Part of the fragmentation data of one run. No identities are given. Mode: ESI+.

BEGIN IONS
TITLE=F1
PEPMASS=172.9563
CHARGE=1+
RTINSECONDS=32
150.014 100
122.019 49
149.940 33
132.003 20
90.903 10
131.930 10
99.003 8
109.101 6
113.964 5
167.951 2
131.975 2
104.009 2
95.086 2
97.008 2
END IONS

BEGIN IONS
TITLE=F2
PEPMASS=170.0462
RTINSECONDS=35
129.020 100
128.019 17
147.031 16
101.025 12
111.009 9
152.036 6
106.004 5
119.036 4
100.024 3
146.030 3
87.993 3
83.014 3
105.003 2
110.009 2
END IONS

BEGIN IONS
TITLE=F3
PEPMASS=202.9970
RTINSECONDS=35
147.991 100
156.997 98
179.981 37
197.992 35
100.024 34
138.986 33
145.989 11
133.981 10
118.035 9
82.014 8
136.984 8
124.975 7
166.002 3
129.981 3
END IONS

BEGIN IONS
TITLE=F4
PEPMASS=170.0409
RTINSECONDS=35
129.020 100
147.031 20
128.019 17
101.025 12
111.009 7
152.036 6
106.004 5
119.036 4
146.030 4
100.024 4
87.993 3
105.003 2
83.014 2
110.009 2
END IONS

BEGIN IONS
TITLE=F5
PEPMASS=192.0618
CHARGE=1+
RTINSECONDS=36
128.019 100
110.009 18
146.030 14
100.024 11
151.035 7
82.014 4
86.993 4
105.003 3
118.035 2
82.945 1
END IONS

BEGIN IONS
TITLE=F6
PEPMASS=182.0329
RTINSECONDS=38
82.945 100
80.948 96
117.990 55
136.001 44
141.006 9
159.017 8
140.903 6
99.980 6
END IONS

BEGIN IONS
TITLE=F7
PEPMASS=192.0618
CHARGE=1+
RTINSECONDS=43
128.019 100
146.030 17
110.009 11
100.024 11
151.035 9
105.003 4
118.035 3
82.014 3
86.993 3
142.035 1
82.945 1
80.948 1
END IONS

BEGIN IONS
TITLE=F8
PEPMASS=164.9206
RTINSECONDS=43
82.945 100
164.920 96
85.059 29
87.055 28
79.021 26
81.017 25
101.025 12
100.024 5
80.948 4
119.036 4
83.014 2
124.041 2
89.022 2
118.035 1
END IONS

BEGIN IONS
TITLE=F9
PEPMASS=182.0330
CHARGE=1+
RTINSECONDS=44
117.990 100
136.001 83
82.945 44
80.948 43
141.006 17
159.017 15
99.980 11
140.903 3
132.006 2
150.017 2
76.964 1
182.033 1
END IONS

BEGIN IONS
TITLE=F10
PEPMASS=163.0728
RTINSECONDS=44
85.059 100
79.021 90
80.948 40
END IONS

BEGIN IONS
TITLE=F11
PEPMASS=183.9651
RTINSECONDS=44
142.938 100
119.988 82
137.998 73
82.945 22
143.003 15
129.020 14
161.014 14
101.977 8
128.019 4
147.031 3
101.025 2
100.076 2
111.010 1
152.014 1
END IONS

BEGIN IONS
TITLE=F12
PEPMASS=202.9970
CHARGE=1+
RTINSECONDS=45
164.920 100
197.992 66
100.024 62
179.981 60
156.997 37
147.991 35
82.945 31
84.960 19
118.035 17
166.916 16
80.948 13
82.014 10
179.952 10
185.132 10
END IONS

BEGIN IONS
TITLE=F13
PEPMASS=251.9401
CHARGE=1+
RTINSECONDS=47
164.920 100
228.924 69
210.913 20
104.107 14
251.940 6
80.948 6
82.945 4
132.102 3
192.845 3
210.856 3
107.041 2
242.939 1
246.935 1
END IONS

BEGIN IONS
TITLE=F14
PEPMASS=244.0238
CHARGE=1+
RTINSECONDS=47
179.981 100
197.992 89
100.024 31
202.997 20
221.008 11
164.920 10
82.014 9
118.035 7
112.050 4
161.969 2
120.879 2
197.927 2
80.948 2
82.945 2
END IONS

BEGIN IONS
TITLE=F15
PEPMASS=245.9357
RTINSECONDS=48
181.978 100
199.989 88
102.022 27
204.994 22
223.005 15
222.920 13
100.024 10
120.033 7
84.011 7
200.091 5
180.982 5
198.993 4
143.049 4
84.960 3
END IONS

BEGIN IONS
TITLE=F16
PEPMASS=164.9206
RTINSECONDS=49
85.059 100
87.055 94
79.021 90
81.017 87
164.920 80
82.945 27
101.025 18
89.022 15
112.038 11
100.024 7
98.028 6
119.036 6
80.948 4
80.017 3
END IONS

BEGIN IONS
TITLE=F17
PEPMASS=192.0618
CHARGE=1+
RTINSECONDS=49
128.019 100
146.030 17
100.024 11
110.009 11
151.035 8
105.003 5
123.964 4
118.035 3
82.014 3
86.993 3
END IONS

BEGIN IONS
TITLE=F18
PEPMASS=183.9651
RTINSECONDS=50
142.938 100
119.988 26
137.998 25
129.020 10
161.014 4
143.003 4
100.076 4
113.964 3
166.122 2
101.977 2
147.031 2
128.019 2
149.008 2
140.002 2
END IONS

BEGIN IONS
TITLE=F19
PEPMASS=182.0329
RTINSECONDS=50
117.990 100
136.001 91
159.014 33
141.006 17
99.980 10
82.945 8
156.997 7
80.948 7
116.966 4
130.981 4
164.106 4
123.964 4
121.966 3
147.991 2
END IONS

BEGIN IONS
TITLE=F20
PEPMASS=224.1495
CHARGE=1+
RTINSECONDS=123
141.959 100
159.969 99
113.964 99
131.974 34
182.985 13
206.117 9
155.975 6
183.113 6
90.948 6
200.973 5
177.957 4
154.990 4
206.153 3
148.977 3
END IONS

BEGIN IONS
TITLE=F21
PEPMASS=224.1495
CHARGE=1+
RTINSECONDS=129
113.964 100
159.969 99
141.959 94
131.974 35
182.985 13
99.044 12
90.948 7
183.113 6
200.972 5
155.975 5
206.117 5
177.957 4
75.044 4
91.054 3
END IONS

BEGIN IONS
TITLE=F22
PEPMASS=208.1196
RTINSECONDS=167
84.960 100
208.118 99
143.997 50
102.970 20
125.986 20
190.123 12
195.088 9
120.981 9
167.013 6
162.007 5
138.066 4
163.087 3
190.086 2
167.105 1
END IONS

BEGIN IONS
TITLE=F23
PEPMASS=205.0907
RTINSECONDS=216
205.091 100
183.078 36
161.065 21
139.051 6
163.027 3
126.043 2
189.043 2
176.094 1
159.117 1
152.059 1
163.112 1
164.070 1
145.101 1
150.079 1
END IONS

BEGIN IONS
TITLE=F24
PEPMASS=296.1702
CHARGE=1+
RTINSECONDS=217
103.039 100
89.060 46
87.044 34
279.144 32
131.070 29
133.086 17
177.112 16
147.065 14
162.102 13
269.159 13
175.097 12
251.149 11
191.091 10
163.096 7
END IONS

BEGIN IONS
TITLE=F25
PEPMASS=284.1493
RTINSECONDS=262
266.139 100
193.122 83
133.101 52
267.121 37
147.116 34
248.127 31
266.174 27
220.132 24
206.117 24
249.111 24
93.070 22
179.107 21
188.106 20
159.117 20
END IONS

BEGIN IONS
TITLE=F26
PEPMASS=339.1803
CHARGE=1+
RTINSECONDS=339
321.170 100
303.159 86
257.153 63
339.177 60
219.102 56
275.164 48
322.171 46
321.133 44
285.148 41
180.138 35
175.112 33
275.128 32
109.065 32
107.086 31
END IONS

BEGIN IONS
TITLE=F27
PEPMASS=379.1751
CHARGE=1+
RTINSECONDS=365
379.171 100
361.164 89
343.154 57
315.159 55
297.148 47
343.191 35
333.169 33
269.154 29
361.202 27
109.065 24
325.143 23
107.085 21
121.101 21
171.117 21
END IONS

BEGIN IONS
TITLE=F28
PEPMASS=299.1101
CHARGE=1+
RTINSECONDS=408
299.109 100
147.080 13
121.065 11
151.111 8
145.065 7
171.080 7
93.070 7
107.085 7
211.058 7
173.096 6
121.101 6
105.070 6
133.101 6
81.070 6
END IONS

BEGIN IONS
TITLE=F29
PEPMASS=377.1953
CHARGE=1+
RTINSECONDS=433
377.193 100
359.185 28
341.175 19
313.179 15
341.212 12
145.101 11
295.169 11
93.070 10
95.086 10
107.085 10
331.191 10
133.101 9
121.101 9
119.085 9
END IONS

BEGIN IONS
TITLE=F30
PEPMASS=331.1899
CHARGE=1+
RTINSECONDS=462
331.188 100
313.179 20
285.184 8
177.089 6
121.101 5
295.168 5
145.102 5
229.122 5
119.086 5
313.142 5
271.168 5
107.086 5
267.175 5
157.101 5
END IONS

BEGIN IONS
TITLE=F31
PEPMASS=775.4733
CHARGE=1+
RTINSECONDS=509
775.473 100
757.464 62
697.442 39
679.430 14
479.385 7
END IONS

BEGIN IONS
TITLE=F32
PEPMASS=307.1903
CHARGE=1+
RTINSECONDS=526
307.188 100
203.143 64
289.179 56
109.101 45
271.170 29
147.080 28
243.174 27
107.085 26
119.085 25
221.153 25
109.065 25
133.101 24
95.086 24
161.095 21
END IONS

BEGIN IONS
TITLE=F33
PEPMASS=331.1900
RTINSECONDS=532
331.188 100
189.112 94
125.096 64
97.101 41
171.102 15
107.085 14
313.176 13
143.107 11
83.086 11
177.089 8
153.091 8
135.080 8
93.070 5
285.184 5
END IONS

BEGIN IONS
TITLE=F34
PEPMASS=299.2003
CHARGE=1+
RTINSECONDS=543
95.085 100
299.202 60
129.070 57
143.085 54
117.070 48
171.117 44
93.070 41
157.101 39
119.085 38
81.070 37
131.085 34
145.101 33
91.054 32
105.070 30
END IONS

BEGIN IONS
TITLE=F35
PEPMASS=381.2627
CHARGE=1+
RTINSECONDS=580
381.261 100
147.117 37
81.070 34
105.070 32
171.062 26
119.085 21
95.085 20
121.101 17
91.054 15
93.070 14
107.085 14
79.054 12
109.101 10
145.101 8
END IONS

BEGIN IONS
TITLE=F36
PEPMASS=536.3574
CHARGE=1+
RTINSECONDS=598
104.107 100
536.357 81
132.102 19
86.096 4
END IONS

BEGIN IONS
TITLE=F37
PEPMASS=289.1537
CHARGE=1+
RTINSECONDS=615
95.085 100
121.101 96
109.101 96
271.169 95
173.132 92
119.085 84
133.101 81
289.155 77
248.165 71
93.070 64
81.070 62
147.117 61
189.091 56
271.204 53
END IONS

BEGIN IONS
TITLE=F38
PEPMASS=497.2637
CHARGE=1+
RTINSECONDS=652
497.265 100
441.224 7
89.060 3
127.036 3
204.076 2
83.010 2
223.205 2
111.042 2
90.026 2
END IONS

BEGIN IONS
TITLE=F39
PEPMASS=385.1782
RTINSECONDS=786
90.977 100
172.957 16
236.907 15
174.956 12
149.941 11
139.988 11
297.893 11
320.909 10
385.180 9
131.930 8
338.892 6
357.783 5
93.950 4
END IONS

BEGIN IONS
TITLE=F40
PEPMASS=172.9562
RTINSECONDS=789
150.014 100
122.019 58
149.940 38
132.003 23
172.956 21
145.035 20
131.930 16
90.903 13
99.003 9
90.977 5
113.964 4
167.951 3
104.008 2
131.974 2
END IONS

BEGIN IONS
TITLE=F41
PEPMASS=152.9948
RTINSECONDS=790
112.018 100
89.002 36
111.020 17
117.959 15
100.014 14
98.007 9
101.011 8
135.970 8
88.004 7
140.975 5
111.968 4
79.997 4
115.964 4
118.967 2
END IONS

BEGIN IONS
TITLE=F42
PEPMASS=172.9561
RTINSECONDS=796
150.014 100
122.019 54
132.003 23
149.940 22
145.035 13
99.003 9
172.956 9
131.930 7
90.903 7
104.008 2
167.950 2
113.964 2
97.008 2
80.993 1
END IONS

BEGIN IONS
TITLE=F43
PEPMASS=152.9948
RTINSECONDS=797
112.018 100
89.002 56
117.959 19
100.014 18
98.007 17
111.968 14
111.020 13
101.011 12
135.970 10
88.004 9
140.975 8
79.997 5
115.964 5
129.979 5
END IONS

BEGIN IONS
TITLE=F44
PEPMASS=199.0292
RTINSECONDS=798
125.002 100
158.003 74
106.992 50
176.013 43
148.018 18
97.008 14
130.008 14
199.029 5
78.997 4
158.154 4
120.023 3
115.964 3
116.961 2
125.975 2
END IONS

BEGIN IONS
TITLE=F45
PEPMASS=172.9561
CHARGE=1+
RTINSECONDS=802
150.014 100
122.019 53
132.003 22
149.940 14
145.035 9
99.003 9
90.903 5
131.930 5
172.956 4
104.008 2
113.963 2
97.008 2
109.101 2
148.977 1
END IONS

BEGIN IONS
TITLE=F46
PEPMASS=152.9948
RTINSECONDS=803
112.018 100
89.002 77
98.007 30
100.014 24
111.968 24
117.959 22
101.011 20
88.004 15
135.970 13
111.020 12
129.979 9
140.975 9
79.996 6
115.964 6
END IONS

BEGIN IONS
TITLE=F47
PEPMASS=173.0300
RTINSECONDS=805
150.014 100
122.019 53
132.003 21
173.030 17
149.940 14
99.003 8
145.035 7
131.930 5
90.903 4
97.008 2
113.963 2
109.101 2
104.008 2
149.979 2
END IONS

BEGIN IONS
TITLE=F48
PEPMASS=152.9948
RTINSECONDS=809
89.002 100
112.018 82
111.968 48
98.007 41
100.014 39
117.959 28
101.011 20
129.979 19
88.004 17
135.970 16
111.020 12
140.975 10
115.964 9
88.952 7
END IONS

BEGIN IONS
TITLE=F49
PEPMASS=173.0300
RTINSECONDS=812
150.014 100
122.019 52
132.003 19
149.940 14
173.030 10
99.003 9
131.930 5
109.101 5
145.035 5
90.903 4
113.963 3
104.008 2
97.008 2
167.951 1
END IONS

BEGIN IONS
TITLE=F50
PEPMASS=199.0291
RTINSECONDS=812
125.002 100
158.003 64
106.992 47
176.013 37
97.008 16
148.018 9
130.008 4
78.997 4
158.154 4
199.030 2
121.101 2
120.023 2
93.070 2
115.964 2
END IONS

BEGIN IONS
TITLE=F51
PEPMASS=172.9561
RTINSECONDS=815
150.014 100
122.019 53
132.003 21
149.940 13
99.003 8
131.930 5
109.101 4
145.035 4
90.903 4
113.963 3
104.008 2
131.975 2
172.956 1
148.977 1
END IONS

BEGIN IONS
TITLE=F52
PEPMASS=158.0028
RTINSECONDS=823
125.002 100
106.992 55
97.008 39
102.091 22
78.997 9
148.018 7
126.044 7
130.008 5
140.052 4
88.076 4
158.003 3
94.012 3
120.022 2
116.070 2
END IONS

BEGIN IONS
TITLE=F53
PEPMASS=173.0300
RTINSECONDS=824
150.014 100
122.019 52
132.003 19
149.940 13
109.101 9
99.003 9
173.030 6
131.929 4
90.903 4
113.964 4
145.035 3
131.975 2
95.085 2
97.008 2
END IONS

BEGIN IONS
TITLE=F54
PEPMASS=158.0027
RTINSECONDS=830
125.002 100
106.992 55
97.007 38
102.091 21
78.997 6
148.018 5
130.008 4
111.968 4
126.044 4
158.003 4
139.982 3
88.076 3
97.991 3
140.053 3
END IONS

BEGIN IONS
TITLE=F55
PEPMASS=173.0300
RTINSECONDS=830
150.014 100
122.019 49
132.003 19
149.940 14
109.101 11
99.003 9
173.030 6
113.964 4
131.930 4
90.903 4
95.085 3
145.035 2
131.975 2
104.008 2
END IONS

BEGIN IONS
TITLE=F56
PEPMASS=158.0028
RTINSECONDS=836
125.002 100
106.992 46
97.007 31
102.091 15
78.997 9
111.968 5
158.003 3
148.018 3
130.008 3
126.043 3
139.983 3
113.059 2
98.068 2
98.096 2
END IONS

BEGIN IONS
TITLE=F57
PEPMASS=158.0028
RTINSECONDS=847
125.002 100
106.992 58
97.007 31
102.091 19
78.997 9
111.969 7
148.018 4
158.003 4
130.008 4
129.979 4
97.991 3
95.049 2
98.995 2
113.060 2
END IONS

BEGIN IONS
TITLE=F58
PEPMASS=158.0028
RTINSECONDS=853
125.002 100
106.992 51
97.008 36
102.091 18
78.997 6
111.968 6
148.018 4
97.991 4
158.003 4
140.053 3
95.085 3
130.008 3
113.060 3
126.044 3
END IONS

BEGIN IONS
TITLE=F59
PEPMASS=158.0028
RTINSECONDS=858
125.002 100
106.992 49
97.008 29
102.091 18
78.997 10
111.968 4
148.018 4
97.991 4
130.008 3
113.059 3
129.979 3
95.086 2
139.982 2
82.054 2
END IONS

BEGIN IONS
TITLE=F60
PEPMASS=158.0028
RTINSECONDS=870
125.002 100
106.992 55
97.007 32
102.091 18
148.018 7
78.997 7
126.043 4
130.008 3
95.086 3
158.003 3
140.053 2
130.086 2
113.060 2
119.889 2
END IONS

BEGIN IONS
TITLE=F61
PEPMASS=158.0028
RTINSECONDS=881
125.002 100
106.992 56
97.008 41
102.091 27
78.997 11
126.044 7
140.053 6
130.008 5
148.018 5
117.038 5
97.991 4
113.059 4
112.076 4
158.003 3
END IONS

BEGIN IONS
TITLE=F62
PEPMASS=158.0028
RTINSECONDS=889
125.002 100
106.992 52
97.008 30
102.091 23
148.018 9
78.997 8
126.043 6
140.052 5
130.008 3
158.002 3
95.085 3
98.995 3
112.075 2
99.044 2
END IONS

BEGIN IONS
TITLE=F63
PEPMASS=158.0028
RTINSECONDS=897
125.002 100
106.992 54
97.008 36
102.091 20
78.997 9
148.019 7
126.043 6
130.008 5
140.053 4
98.060 3
113.059 3
95.086 3
95.049 3
88.076 3
END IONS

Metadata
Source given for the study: environmental samples
Mass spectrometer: Q Exactive
Preparation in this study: PPL solid-phase extraction of seawater DOM acidified to different pH; non-targeted LC-MS/MS on Q Exactive.
Material: seawater dissolved organic matter
Setting: coastal pier, seawater
Treatment: sample pH 6 before extraction
Extract: PPL solid-phase extraction at pH 6
Title: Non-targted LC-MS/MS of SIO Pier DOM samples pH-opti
